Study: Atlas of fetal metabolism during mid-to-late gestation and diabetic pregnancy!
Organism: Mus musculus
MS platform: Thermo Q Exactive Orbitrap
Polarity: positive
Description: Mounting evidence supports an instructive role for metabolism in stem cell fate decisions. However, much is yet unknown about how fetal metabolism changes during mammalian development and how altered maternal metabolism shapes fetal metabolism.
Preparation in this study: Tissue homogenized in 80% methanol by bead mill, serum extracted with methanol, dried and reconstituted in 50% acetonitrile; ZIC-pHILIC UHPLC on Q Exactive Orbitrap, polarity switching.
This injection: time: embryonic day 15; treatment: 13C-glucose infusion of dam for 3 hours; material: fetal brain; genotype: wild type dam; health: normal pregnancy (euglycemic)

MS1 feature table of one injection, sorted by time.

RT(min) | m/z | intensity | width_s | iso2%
14.09 | 400.8957 | 8.5e3 | 18 | -
14.09 | 416.8722 | 5.5e3 | 14 | -
14.09 | 468.8571 | 3.9e3 | 14 | -
14.20 | 212.1177 | 8.8e3 | 60 | -
14.20 | 143.0483 | 5.6e3 | 191 | -
14.38 | 194.0980 | 5.2e3 | 121 | -
14.38 | 118.0907 | 4.3e3 | 60 | -
14.44 | 212.0781 | 1.0e4 | 167 | -
14.44 | 172.1694 | 4.8e3 | 167 | -
14.44 | 136.9461 | 4.0e3 | 36 | -
14.50 | 277.0944 | 1.1e4 | 145 | -
14.50 | 216.1593 | 4.0e3 | 43 | -
14.50 | 170.1286 | 3.8e3 | 36 | -
14.56 | 212.1392 | 1.1e4 | 50 | -
14.56 | 417.8643 | 8.7e3 | 21 | -
14.56 | 439.8466 | 6.4e3 | 21 | -
14.56 | 497.8866 | 6.3e3 | 18 | -
14.62 | 434.8910 | 2.0e4 | 28 | -
14.62 | 246.2425 | 4.3e3 | 114 | -
14.62 | 450.0092 | 4.2e3 | 29 | -
14.62 | 179.9903 | 3.9e3 | 18 | -
14.68 | 212.0600 | 4.5e4 | 28 | -
14.68 | 212.0691 | 7.6e3 | 46 | -
14.74 | 203.0525 | 8.5e3 | 188 | -
14.74 | 156.9904 | 5.1e3 | 71 | -
14.74 | 116.0021 | 4.4e3 | 139 | -
14.74 | 207.1335 | 4.0e3 | 32 | -
14.80 | 274.9306 | 6.2e3 | 107 | -
14.80 | 377.9249 | 3.8e3 | 78 | -
14.86 | 453.9020 | 7.8e3 | 149 | -
14.86 | 541.0425 | 4.4e3 | 39 | -
14.86 | 232.1175 | 4.1e3 | 107 | -
14.92 | 212.0634 | 5.0e4 | 25 | -
14.92 | 257.1525 | 2.9e4 | 128 | -
14.92 | 118.0723 | 7.2e3 | 128 | -
14.92 | 400.8842 | 6.9e3 | 114 | -
14.92 | 240.9975 | 5.2e3 | 128 | -
14.92 | 193.0017 | 4.9e3 | 71 | -
14.92 | 174.1487 | 4.7e3 | 139 | -
14.92 | 190.1437 | 4.1e3 | 100 | -
14.98 | 139.0178 | 1.8e5 | 198 | -
14.98 | 193.0946 | 7.4e4 | 185 | -
14.98 | 212.1280 | 7.2e4 | 93 | -
14.98 | 212.0120 | 6.8e4 | 46 | -
14.98 | 137.9837 | 5.7e4 | 215 | -
14.98 | 209.0686 | 5.3e4 | 128 | -
14.98 | 297.9595 | 4.3e4 | 125 | -
14.98 | 122.0064 | 4.1e4 | 218 | -
14.98 | 141.0508 | 3.7e4 | 232 | -
14.98 | 346.9811 | 3.5e4 | 107 | -
14.98 | 261.1204 | 3.4e4 | 219 | -
14.98 | 274.9934 | 3.3e4 | 136 | -
14.98 | 351.9365 | 3.3e4 | 146 | -
14.98 | 250.9937 | 3.2e4 | 150 | -
14.98 | 198.0008 | 3.1e4 | 191 | -
14.98 | 375.9365 | 2.8e4 | 107 | -
14.98 | 418.8922 | 2.6e4 | 125 | -
14.98 | 251.9777 | 2.5e4 | 143 | -
14.98 | 291.0680 | 2.3e4 | 176 | -
14.98 | 378.8997 | 2.0e4 | 114 | -
14.98 | 163.0327 | 2.0e4 | 225 | -
14.98 | 221.0167 | 1.9e4 | 172 | -
14.98 | 284.1962 | 1.8e4 | 149 | -
14.98 | 274.0564 | 1.8e4 | 197 | -
14.98 | 96.9577 | 1.7e4 | 218 | -
14.98 | 370.9812 | 1.6e4 | 169 | -
14.98 | 212.1084 | 1.6e4 | 82 | -
14.98 | 373.9442 | 1.5e4 | 139 | -
14.98 | 290.0340 | 1.5e4 | 190 | -
14.98 | 277.9569 | 1.4e4 | 100 | -
14.98 | 233.9673 | 1.4e4 | 150 | -
14.98 | 452.8799 | 1.4e4 | 128 | -
14.98 | 300.9223 | 1.1e4 | 128 | -
14.98 | 269.0039 | 1.1e4 | 103 | -
14.98 | 180.0616 | 1.1e4 | 165 | -
14.98 | 280.9831 | 1.1e4 | 172 | -
14.98 | 256.9830 | 1.0e4 | 183 | -
14.98 | 454.8685 | 9.9e3 | 64 | -
14.98 | 212.1158 | 9.8e3 | 100 | -
14.98 | 437.9241 | 9.8e3 | 79 | -
14.98 | 275.9775 | 8.8e3 | 150 | -
14.98 | 118.1003 | 8.7e3 | 103 | -
14.98 | 403.9369 | 8.7e3 | 103 | -
14.98 | 294.0246 | 8.4e3 | 128 | -
14.98 | 257.9668 | 8.3e3 | 153 | -
14.98 | 356.0051 | 7.9e3 | 114 | -
14.98 | 419.9142 | 7.6e3 | 100 | -
14.98 | 102.0133 | 7.6e3 | 135 | -
14.98 | 206.1023 | 7.3e3 | 177 | -
14.98 | 251.0541 | 7.3e3 | 135 | -
14.98 | 545.9979 | 7.3e3 | 100 | -
14.98 | 144.0428 | 6.9e3 | 132 | -
14.98 | 284.2942 | 6.6e3 | 125 | -
14.98 | 112.0759 | 6.5e3 | 156 | -
14.98 | 331.9435 | 6.5e3 | 149 | -
14.98 | 157.0857 | 6.3e3 | 185 | -
14.98 | 177.1484 | 6.3e3 | 256 | -
14.98 | 171.0532 | 6.3e3 | 121 | -
14.98 | 196.0392 | 6.1e3 | 138 | -
14.98 | 226.1074 | 6.0e3 | 93 | -
14.98 | 177.0545 | 6.0e3 | 198 | -
14.98 | 313.9541 | 6.0e3 | 89 | -
14.98 | 308.9989 | 5.9e3 | 43 | -
14.98 | 375.9245 | 5.9e3 | 46 | -
14.98 | 325.9599 | 5.8e3 | 61 | -
14.98 | 268.1034 | 5.7e3 | 39 | -
14.98 | 155.9900 | 5.5e3 | 96 | -
14.98 | 167.1470 | 5.4e3 | 82 | -
14.98 | 223.9796 | 5.4e3 | 132 | -
14.98 | 355.9441 | 5.3e3 | 75 | -
14.98 | 223.9860 | 5.3e3 | 50 | -
14.98 | 427.9312 | 5.3e3 | 57 | -
14.98 | 380.1906 | 5.3e3 | 53 | -
14.98 | 370.2328 | 5.3e3 | 128 | -
14.98 | 124.0039 | 5.1e3 | 93 | -
14.98 | 143.0701 | 5.0e3 | 46 | -
14.98 | 274.2733 | 4.9e3 | 53 | -
14.98 | 153.9576 | 4.7e3 | 75 | -
14.98 | 166.0497 | 4.6e3 | 82 | -
14.98 | 199.0143 | 4.3e3 | 39 | -
15.03 | 212.1306 | 4.6e4 | 43 | -
15.03 | 162.0704 | 9.9e3 | 156 | -
15.03 | 432.8865 | 8.1e3 | 166 | -
15.03 | 150.0760 | 5.0e3 | 82 | -
15.09 | 212.0543 | 1.6e4 | 86 | -
15.09 | 239.9637 | 9.2e3 | 190 | -
15.09 | 113.0599 | 4.5e3 | 132 | -
15.09 | 249.1958 | 4.0e3 | 100 | -
15.15 | 212.0686 | 6.2e3 | 29 | -
15.15 | 216.1230 | 5.3e3 | 124 | -
15.15 | 118.0907 | 4.3e3 | 71 | -
15.15 | 113.0712 | 4.3e3 | 75 | -
15.15 | 450.0092 | 3.9e3 | 29 | -
15.21 | 197.0167 | 6.5e4 | 164 | -
15.21 | 212.1785 | 4.6e4 | 39 | -
15.21 | 240.0476 | 7.2e3 | 146 | -
15.21 | 247.9824 | 6.7e3 | 171 | -
15.21 | 140.0211 | 6.7e3 | 218 | -
15.27 | 304.9361 | 7.8e3 | 177 | -
15.27 | 179.0103 | 6.4e3 | 191 | -
15.27 | 260.9971 | 6.0e3 | 82 | -
15.27 | 199.9797 | 5.0e3 | 143 | -
15.27 | 195.0049 | 4.8e3 | 96 | -
15.27 | 169.0857 | 4.3e3 | 82 | -
15.33 | 216.0478 | 6.7e3 | 160 | -
15.33 | 352.9708 | 6.6e3 | 118 | -
15.39 | 173.0168 | 1.5e4 | 167 | -
15.39 | 235.9774 | 4.4e3 | 61 | -
15.45 | 174.0008 | 1.4e4 | 164 | -
15.45 | 538.8380 | 4.3e3 | 47 | -
15.45 | 87.0446 | 4.0e3 | 36 | -
15.45 | 213.1324 | 3.8e3 | 36 | -
15.51 | 212.0699 | 7.8e3 | 61 | -
15.51 | 156.0025 | 4.9e3 | 93 | -
15.51 | 180.0026 | 4.4e3 | 36 | -
15.57 | 273.9595 | 4.1e4 | 135 | -
15.57 | 374.9025 | 2.4e4 | 128 | -
15.57 | 222.9207 | 7.2e3 | 201 | -
15.57 | 140.9589 | 6.1e3 | 160 | -
15.63 | 274.9434 | 1.4e4 | 150 | -
15.63 | 188.9575 | 3.7e3 | 25 | -
15.69 | 158.1650 | 2.0e5 | 61 | -
15.69 | 126.0526 | 2.1e4 | 93 | -
15.69 | 238.8982 | 5.5e3 | 71 | -
15.69 | 340.0280 | 4.3e3 | 50 | -
15.69 | 330.2014 | 4.0e3 | 61 | -
15.69 | 196.1176 | 3.8e3 | 32 | -
15.75 | 261.9454 | 6.3e3 | 174 | -
15.81 | 212.0748 | 8.1e3 | 64 | -
15.87 | 202.0684 | 1.8e4 | 198 | -
15.87 | 218.8951 | 1.3e4 | 57 | -
15.87 | 196.9667 | 8.6e3 | 86 | -
15.87 | 215.9732 | 8.0e3 | 117 | -
15.87 | 438.8394 | 6.3e3 | 93 | -
15.87 | 121.9731 | 6.1e3 | 135 | -
15.87 | 458.8853 | 5.7e3 | 43 | -
15.87 | 160.9012 | 5.3e3 | 39 | -
15.87 | 161.9986 | 5.2e3 | 71 | -
15.87 | 536.8620 | 4.6e3 | 54 | -
15.87 | 95.0399 | 4.6e3 | 61 | -
15.87 | 142.9385 | 4.5e3 | 71 | -
15.87 | 419.8916 | 4.5e3 | 54 | -
15.87 | 189.1229 | 4.0e3 | 71 | -
15.87 | 278.9273 | 3.9e3 | 32 | -
15.87 | 259.9424 | 3.9e3 | 25 | -
15.93 | 203.9555 | 3.9e4 | 139 | -
15.93 | 219.9826 | 3.0e4 | 143 | -
15.93 | 136.9497 | 2.2e4 | 107 | -
15.93 | 340.9149 | 2.0e4 | 75 | -
15.93 | 199.9958 | 1.0e4 | 114 | -
15.93 | 378.8735 | 8.0e3 | 46 | -
15.93 | 178.9684 | 6.9e3 | 78 | -
15.93 | 220.9191 | 4.5e3 | 61 | -
15.93 | 117.0912 | 3.8e3 | 25 | -
15.99 | 212.0625 | 4.8e4 | 43 | -
15.99 | 212.1790 | 3.2e4 | 46 | -
15.99 | 212.1257 | 3.0e4 | 32 | -
15.99 | 384.9045 | 7.6e3 | 89 | -
15.99 | 178.9027 | 6.7e3 | 191 | -
15.99 | 359.9214 | 6.6e3 | 142 | -
15.99 | 118.0908 | 4.3e3 | 25 | -
16.05 | 162.9289 | 4.9e4 | 100 | -
16.05 | 195.9826 | 2.5e4 | 110 | -
16.05 | 215.0761 | 6.4e3 | 198 | -
16.05 | 222.9459 | 6.3e3 | 132 | -
16.05 | 244.9327 | 5.2e3 | 93 | -
16.05 | 240.9184 | 5.1e3 | 46 | -
16.05 | 244.9020 | 5.0e3 | 36 | -
16.11 | 120.9724 | 4.5e4 | 142 | -
16.11 | 296.9255 | 2.5e4 | 71 | -
16.11 | 212.1315 | 1.9e4 | 35 | -
16.11 | 422.8639 | 1.2e4 | 64 | -
16.11 | 166.9747 | 1.2e4 | 84 | -
16.11 | 524.8562 | 1.0e4 | 36 | -
16.11 | 284.8665 | 6.9e3 | 43 | -
16.11 | 252.0484 | 6.5e3 | 181 | -
16.11 | 198.9615 | 5.7e3 | 50 | -
16.11 | 122.9699 | 5.6e3 | 103 | -
16.11 | 171.0887 | 5.2e3 | 21 | -
16.11 | 242.9101 | 4.4e3 | 25 | -
16.11 | 134.0447 | 4.2e3 | 171 | -
16.17 | 256.0584 | 3.5e4 | 120 | -
16.17 | 218.9484 | 2.9e4 | 50 | -
16.17 | 362.8969 | 1.7e4 | 43 | -
16.17 | 262.9377 | 1.0e4 | 50 | -
16.17 | 159.9955 | 8.6e3 | 50 | -
16.17 | 462.8574 | 7.0e3 | 49 | -
16.17 | 266.9141 | 6.7e3 | 32 | -
16.17 | 260.9115 | 6.1e3 | 50 | -
16.17 | 225.9667 | 4.7e3 | 21 | -
16.17 | 164.9205 | 4.6e3 | 39 | -
16.17 | 214.9388 | 4.2e3 | 32 | -
16.17 | 260.8797 | 4.1e3 | 25 | -
16.22 | 202.9214 | 9.5e4 | 50 | -
16.22 | 186.9438 | 8.3e4 | 53 | 15
16.22 | 164.9299 | 5.1e4 | 64 | -
16.22 | 186.9117 | 2.2e4 | 46 | -
16.22 | 228.9506 | 2.0e4 | 66 | -
16.22 | 406.8866 | 1.6e4 | 43 | -
16.22 | 296.0508 | 1.5e4 | 60 | -
16.22 | 306.9277 | 9.4e3 | 50 | -
16.22 | 188.0270 | 7.0e3 | 43 | -
16.22 | 528.8288 | 6.8e3 | 32 | -
16.22 | 280.9108 | 6.3e3 | 32 | -
16.22 | 264.9331 | 5.6e3 | 39 | -
16.22 | 608.8385 | 5.3e3 | 21 | -
16.28 | 226.9361 | 6.9e4 | 42 | 15
16.28 | 268.8927 | 6.2e4 | 39 | -
16.28 | 140.9713 | 5.7e4 | 63 | -
16.28 | 292.9076 | 4.6e4 | 28 | 12
16.28 | 180.9637 | 2.5e4 | 42 | -
16.28 | 184.9611 | 1.6e4 | 62 | -
16.28 | 362.0223 | 1.1e4 | 42 | -
16.28 | 328.9094 | 1.1e4 | 32 | -
16.28 | 340.0405 | 9.9e3 | 53 | -
16.28 | 204.9223 | 9.0e3 | 39 | -
16.28 | 284.9197 | 8.9e3 | 28 | -
16.28 | 306.9016 | 8.5e3 | 21 | -
16.28 | 270.8934 | 6.0e3 | 14 | -
16.28 | 490.8689 | 5.5e3 | 28 | -
16.34 | 484.8944 | 4.7e4 | 24 | -
16.34 | 206.9431 | 4.0e4 | 32 | -
16.34 | 358.8791 | 3.2e4 | 24 | -
16.34 | 308.8852 | 3.1e4 | 28 | -
16.34 | 250.9325 | 2.4e4 | 38 | -
16.34 | 398.8718 | 2.4e4 | 21 | -
16.34 | 464.8433 | 2.3e4 | 17 | -
16.34 | 374.8565 | 2.2e4 | 21 | -
16.34 | 226.9039 | 2.2e4 | 24 | -
16.34 | 414.8488 | 1.6e4 | 21 | -
16.34 | 266.8963 | 1.5e4 | 21 | -
16.34 | 530.8135 | 1.3e4 | 17 | -
16.34 | 546.7913 | 1.0e4 | 17 | -
16.34 | 480.8196 | 1.0e4 | 21 | -
16.34 | 402.0148 | 9.7e3 | 18 | -
16.34 | 298.9213 | 7.0e3 | 60 | -
16.34 | 352.8748 | 5.8e3 | 14 | -
16.40 | 312.9065 | 2.3e4 | 24 | -
16.40 | 356.8964 | 1.7e4 | 21 | -
16.40 | 378.8784 | 1.6e4 | 21 | -
16.40 | 286.9277 | 1.1e4 | 24 | -
16.40 | 440.8780 | 9.4e3 | 21 | -
16.40 | 570.8084 | 8.5e3 | 17 | -
16.40 | 506.8494 | 8.4e3 | 17 | -
16.40 | 142.1226 | 4.9e3 | 106 | -
16.40 | 550.8118 | 4.8e3 | 17 | -
16.45 | 405.1986 | 1.1e4 | 215 | -
16.45 | 444.8498 | 1.1e4 | 24 | -
16.45 | 320.9037 | 6.9e3 | 17 | -
16.45 | 136.0756 | 5.0e3 | 192 | -
16.45 | 91.0543 | 4.5e3 | 106 | -
16.51 | 318.8993 | 2.7e5 | 31 | -
16.51 | 526.8820 | 1.6e5 | 27 | 4
16.51 | 340.8811 | 1.6e5 | 27 | -
16.51 | 632.8460 | 1.3e5 | 24 | -
16.51 | 402.8814 | 1.1e5 | 27 | -
16.51 | 716.8280 | 1.1e5 | 24 | -
16.51 | 548.8639 | 1.1e5 | 27 | -
16.51 | 800.8104 | 1.0e5 | 21 | -
16.51 | 486.8637 | 9.6e4 | 27 | -
16.51 | 424.8634 | 7.8e4 | 27 | -
16.51 | 380.8737 | 7.5e4 | 27 | -
16.51 | 884.7926 | 7.4e4 | 21 | -
16.51 | 570.8456 | 7.2e4 | 24 | -
16.51 | 610.8640 | 7.2e4 | 24 | -
16.51 | 446.8452 | 6.7e4 | 24 | -
16.51 | 654.8280 | 6.5e4 | 24 | -
16.51 | 694.8460 | 6.4e4 | 24 | -
16.51 | 674.8370 | 6.1e4 | 17 | -
16.51 | 663.8460 | 4.8e4 | 21 | -
16.51 | 758.8191 | 4.7e4 | 17 | -
16.51 | 738.8098 | 4.4e4 | 21 | -
16.51 | 705.8372 | 4.1e4 | 21 | -
16.51 | 136.0214 | 4.1e4 | 211 | -
16.51 | 442.8997 | 4.0e4 | 31 | -
16.51 | 685.8280 | 3.9e4 | 21 | -
16.51 | 842.8017 | 3.9e4 | 17 | -
16.51 | 747.8282 | 3.9e4 | 17 | -
16.51 | 968.7750 | 3.9e4 | 21 | -
16.51 | 621.8551 | 3.7e4 | 21 | -
16.51 | 822.7919 | 3.3e4 | 21 | -
16.51 | 727.8186 | 3.2e4 | 17 | -
16.51 | 769.8100 | 3.2e4 | 17 | -
16.51 | 590.8547 | 3.0e4 | 21 | -
16.51 | 926.7839 | 2.9e4 | 17 | -
16.51 | 601.8456 | 2.9e4 | 21 | -
16.51 | 643.8368 | 2.9e4 | 21 | -
16.51 | 906.7743 | 2.6e4 | 21 | -
16.51 | 789.8196 | 2.5e4 | 17 | -
16.51 | 811.8014 | 2.4e4 | 17 | -
16.51 | 698.7926 | 2.3e4 | 27 | -
16.51 | 614.8108 | 2.3e4 | 27 | -
16.51 | 579.8638 | 2.2e4 | 21 | -
16.51 | 486.8377 | 2.2e4 | 24 | -
16.51 | 895.7839 | 2.1e4 | 17 | -
16.51 | 831.8113 | 2.1e4 | 17 | -
16.51 | 937.7749 | 2.0e4 | 14 | -
16.51 | 530.8294 | 1.9e4 | 24 | -
16.51 | 873.8025 | 1.8e4 | 17 | -
16.51 | 559.8550 | 1.7e4 | 21 | -
16.51 | 946.7944 | 1.7e4 | 21 | -
16.51 | 696.8190 | 1.6e4 | 14 | -
16.51 | 612.8363 | 1.5e4 | 14 | -
16.51 | 979.7668 | 1.4e4 | 17 | -
16.51 | 864.7821 | 1.3e4 | 14 | -
16.51 | 915.7948 | 1.2e4 | 14 | -
16.51 | 675.3389 | 1.2e4 | 14 | -
16.51 | 717.3290 | 1.2e4 | 14 | -
16.51 | 780.8008 | 1.1e4 | 14 | -
16.51 | 623.8266 | 1.1e4 | 14 | -
16.51 | 706.3379 | 1.1e4 | 14 | -
16.51 | 633.3473 | 9.8e3 | 14 | -
16.51 | 622.3564 | 9.8e3 | 14 | -
16.51 | 664.3477 | 9.6e3 | 14 | -
16.51 | 665.8182 | 8.9e3 | 14 | -
16.51 | 844.7728 | 8.3e3 | 14 | -
16.51 | 592.8010 | 6.4e3 | 14 | -
16.57 | 380.8994 | 1.8e5 | 31 | -
16.57 | 464.8817 | 7.7e4 | 27 | -
16.57 | 252.9277 | 6.2e4 | 31 | -
16.57 | 778.8283 | 4.1e4 | 24 | -
16.57 | 676.8096 | 3.9e4 | 24 | -
16.57 | 592.8273 | 3.2e4 | 24 | -
16.57 | 508.8457 | 3.2e4 | 24 | -
16.57 | 142.0054 | 2.8e4 | 73 | -
16.57 | 853.7928 | 2.6e4 | 17 | -
16.57 | 552.8095 | 2.5e4 | 24 | -
16.57 | 862.8118 | 1.8e4 | 21 | -
16.57 | 128.9481 | 1.7e4 | 14 | -
16.57 | 636.7921 | 1.7e4 | 20 | -
16.57 | 212.0329 | 1.6e4 | 81 | -
16.57 | 782.7748 | 1.5e4 | 24 | -
16.57 | 358.8920 | 1.5e4 | 24 | -
16.57 | 760.7909 | 1.5e4 | 21 | -
16.57 | 990.7568 | 1.2e4 | 14 | -
16.57 | 928.7560 | 1.0e4 | 14 | -
16.57 | 720.7743 | 9.0e3 | 17 | -
16.57 | 759.3206 | 8.9e3 | 17 | -
16.57 | 945.7626 | 8.8e3 | 14 | -
16.57 | 147.1684 | 7.9e3 | 488 | -
16.57 | 804.7562 | 7.8e3 | 20 | -
16.57 | 658.7716 | 6.7e3 | 14 | -
16.63 | 274.9354 | 1.9e5 | 24 | -
16.63 | 358.9175 | 1.2e5 | 31 | -
16.63 | 212.9354 | 8.0e4 | 24 | -
16.63 | 105.0425 | 2.9e4 | 30 | -
16.63 | 208.9382 | 2.8e4 | 31 | -
16.63 | 682.8232 | 2.4e4 | 14 | -
16.63 | 766.8052 | 2.2e4 | 17 | -
16.63 | 724.8141 | 2.2e4 | 20 | -
16.63 | 147.9978 | 2.1e4 | 24 | -
16.63 | 713.8239 | 2.0e4 | 14 | -
16.63 | 671.8325 | 1.9e4 | 17 | -
16.63 | 808.7969 | 1.9e4 | 17 | -
16.63 | 850.7878 | 1.9e4 | 17 | -
16.63 | 693.8144 | 1.7e4 | 17 | -
16.63 | 629.8416 | 1.7e4 | 17 | -
16.63 | 598.8416 | 1.7e4 | 14 | -
16.63 | 84.9117 | 1.6e4 | 31 | -
16.63 | 735.8056 | 1.5e4 | 17 | -
